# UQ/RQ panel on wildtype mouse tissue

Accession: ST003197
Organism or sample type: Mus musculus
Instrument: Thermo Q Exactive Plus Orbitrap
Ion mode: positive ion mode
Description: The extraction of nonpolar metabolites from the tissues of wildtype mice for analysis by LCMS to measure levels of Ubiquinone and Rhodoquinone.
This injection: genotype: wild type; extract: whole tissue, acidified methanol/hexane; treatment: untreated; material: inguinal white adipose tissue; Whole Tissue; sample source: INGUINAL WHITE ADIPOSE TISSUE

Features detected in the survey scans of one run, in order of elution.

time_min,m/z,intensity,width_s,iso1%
2.56,603.5,1.1e4,1,-
2.57,663.5,2.5e4,20,-
2.58,766.5,1.3e4,4,-
2.59,601.5,8.7e3,5,38
2.59,603.5,1.6e4,3,-
2.59,815.7,1.1e4,2,54
2.60,605.5,1.5e4,2,-
2.61,815.7,9.0e3,1,-
2.62,619.5,1.0e4,3,-
2.62,815.7,1.1e4,1,54
2.63,644.5,9.1e3,16,-
2.63,603.5,1.6e4,2,34
2.63,605.5,1.4e4,1,-
2.66,603.5,1.4e4,2,37
2.66,686.2,1.1e4,86,-
2.67,605.5,1.5e4,2,46
2.68,627.5,1.8e4,6,-
2.69,605.5,1.5e4,2,-
2.69,603.5,1.4e4,3,-
2.69,815.7,1.1e4,1,-
2.71,605.5,1.6e4,1,-
2.71,678.5,1.2e4,22,-
2.73,627.5,1.8e4,10,-
2.74,776.6,1.3e4,28,-
2.74,766.5,1.2e4,13,-
2.75,605.5,1.4e4,1,-
2.76,603.5,1.5e4,1,-
2.76,815.7,1.2e4,4,-
2.77,603.5,1.3e4,1,53
2.78,610.2,1.1e4,79,-
2.78,663.5,2.5e4,4,-
2.78,760.6,2.4e4,51,-
2.78,605.5,1.4e4,1,-
2.78,603.5,1.2e4,1,-
2.79,815.7,1.2e4,3,53
2.80,603.5,1.3e4,2,54
2.82,603.5,1.2e4,1,47
2.83,815.7,1.2e4,2,-
2.85,605.5,1.6e4,2,-
2.85,603.5,1.4e4,2,-
2.85,818.6,9.6e3,6,-
2.86,766.5,1.2e4,2,-
2.86,815.7,1.1e4,4,-
2.87,605.5,1.5e4,1,49
2.88,605.5,1.5e4,1,-
2.89,603.5,1.4e4,2,58
2.90,605.5,1.5e4,1,-
2.90,603.5,1.3e4,1,-
2.93,605.5,1.4e4,1,49
2.94,605.5,1.4e4,1,-
2.94,815.7,1.2e4,3,-
2.95,605.5,1.6e4,1,-
2.97,836.5,1.1e4,1,-
2.98,603.5,1.6e4,2,35
2.98,815.7,9.4e3,1,64
2.99,605.5,1.7e4,3,-
3.00,818.6,9.7e3,22,59
3.02,603.5,1.6e4,4,-
3.05,605.5,1.5e4,5,48
3.09,815.7,1.1e4,8,62
3.16,605.5,1.5e4,6,-
3.19,815.7,1.3e4,22,-
3.22,603.5,1.6e4,11,-
3.29,605.5,1.7e4,5,-
3.30,603.5,1.7e4,7,39
3.30,601.5,1.4e4,2,38
3.34,818.6,1.0e4,14,-
3.36,603.5,1.3e4,3,-
3.40,605.5,1.4e4,7,-
3.44,603.5,1.2e4,7,47
3.47,605.5,1.4e4,2,-
3.52,815.7,1.1e4,19,42
3.54,603.5,1.4e4,3,-
3.59,605.5,1.6e4,7,-
3.59,603.5,1.2e4,6,40
3.69,605.5,1.4e4,4,-
3.75,605.5,1.7e4,6,-
3.75,603.5,1.1e4,6,51
3.82,603.5,1.6e4,7,55
3.86,760.6,2.9e4,53,-
3.86,818.6,1.1e4,14,-
3.87,627.5,1.8e4,61,-
3.87,846.6,1.3e4,6,-
3.88,766.5,2.0e4,57,-
3.89,761.6,1.7e4,10,-
3.90,702.5,1.3e4,6,-
3.91,627.5,2.0e4,4,-
3.92,834.6,8.8e3,7,52
3.93,605.5,2.6e4,4,-
3.93,766.5,2.6e4,3,-
3.94,601.5,1.2e4,5,-
3.95,815.7,1.9e4,15,70
3.95,846.6,1.6e4,7,-
3.95,703.5,1.2e4,7,-
3.95,604.5,1.1e4,3,-
3.95,819.6,9.4e3,9,-
3.97,605.5,3.4e4,10,41
3.97,644.5,2.0e4,6,-
3.98,766.5,3.5e4,3,-
3.98,686.5,1.2e4,6,69
3.99,680.5,1.9e4,6,-
3.99,732.6,1.8e4,7,-
3.99,610.6,1.7e4,3,-
3.99,759.6,1.5e4,11,-
3.99,816.7,1.2e4,9,-
3.99,842.6,9.0e3,9,-
4.00,768.6,3.7e4,17,47
4.00,776.6,3.5e4,23,-
4.00,702.5,2.1e4,7,-
4.00,693.5,1.9e4,9,-
4.00,656.5,1.1e4,4,-
4.00,726.5,9.0e3,11,-
4.01,752.5,3.6e4,22,-
4.01,734.6,3.0e4,20,-
4.01,872.7,2.4e4,17,-
4.01,619.4,1.3e4,4,-
4.01,628.2,9.5e3,12,-
4.02,758.6,2.4e4,12,-
4.03,648.5,2.9e4,5,-
4.03,601.5,2.9e4,2,-
4.03,685.4,2.8e4,7,-
4.03,714.5,1.2e4,4,-
4.03,611.6,1.0e4,5,-
4.03,743.5,9.1e3,7,-
4.04,621.4,2.4e4,8,-
4.04,645.4,1.4e4,10,44
4.04,657.5,9.2e3,6,-
4.05,716.5,3.3e4,7,-
4.05,840.5,3.1e4,14,-
4.05,733.6,1.3e4,9,-
4.06,702.5,3.2e4,4,64
4.06,611.6,1.7e4,4,-
4.06,754.5,1.4e4,17,-
4.06,724.5,1.4e4,17,-
4.06,687.5,1.2e4,9,-
4.06,888.8,1.1e4,12,-
4.06,938.5,1.0e4,10,-
4.06,911.7,1.0e4,4,-
4.06,638.6,1.0e4,5,-
4.06,952.6,9.6e3,8,-
4.07,658.5,3.2e4,7,60
4.07,612.5,2.3e4,7,-
4.07,767.5,2.0e4,25,-
4.07,774.6,1.8e4,10,-
4.07,684.5,1.5e4,7,-
4.07,602.5,1.5e4,2,-
4.07,714.5,1.3e4,3,-
4.07,820.5,1.3e4,8,-
4.07,690.5,1.1e4,6,-
4.07,853.7,9.5e3,4,-
4.08,908.5,1.5e4,7,-
4.08,871.7,1.3e4,5,-
4.08,856.7,1.1e4,6,-
4.08,834.4,1.1e4,7,-
4.08,865.7,1.1e4,6,-
4.08,611.2,9.0e3,10,-
4.09,614.6,3.7e4,4,-
4.09,735.6,2.9e4,10,-
4.09,656.5,2.7e4,6,-
4.09,604.5,2.6e4,18,59
4.09,841.5,1.9e4,11,61
4.09,731.6,1.6e4,8,-
4.09,604.4,1.2e4,6,-
4.09,668.5,8.7e3,6,-
4.10,600.5,3.9e4,14,-
4.10,817.5,3.8e4,8,58
4.10,700.6,3.1e4,4,-
4.10,694.5,1.7e4,12,-
4.10,822.6,1.3e4,3,-
4.10,608.5,1.3e4,6,60
4.10,914.7,1.2e4,14,-
4.11,630.6,2.6e4,15,-
4.11,833.4,2.3e4,9,-
4.11,602.4,1.3e4,20,-
4.11,655.4,1.3e4,38,-
4.11,719.5,1.0e4,9,-
4.12,798.6,1.8e4,10,-
4.12,676.4,1.7e4,5,-
4.12,605.6,1.7e4,4,-
4.12,730.4,1.6e4,25,-
4.12,605.4,1.5e4,6,-
4.12,618.4,1.4e4,8,46
4.12,853.7,1.3e4,4,-
4.12,606.0,9.7e3,6,-
4.12,712.6,9.7e3,4,-
4.12,643.4,9.4e3,40,-
4.13,897.7,2.8e4,7,64
4.13,631.5,2.4e4,5,-
4.13,643.5,2.0e4,7,-
4.13,852.6,1.5e4,4,-
4.13,819.6,1.3e4,10,-
4.13,721.5,1.3e4,17,-
4.13,897.2,9.0e3,9,-
4.14,656.5,3.1e4,3,62
4.14,650.5,1.7e4,10,-
4.14,636.5,1.7e4,9,63
4.14,726.6,1.2e4,5,70
4.14,888.7,1.2e4,4,-
4.14,609.5,1.1e4,4,-
4.15,758.6,2.7e4,21,-
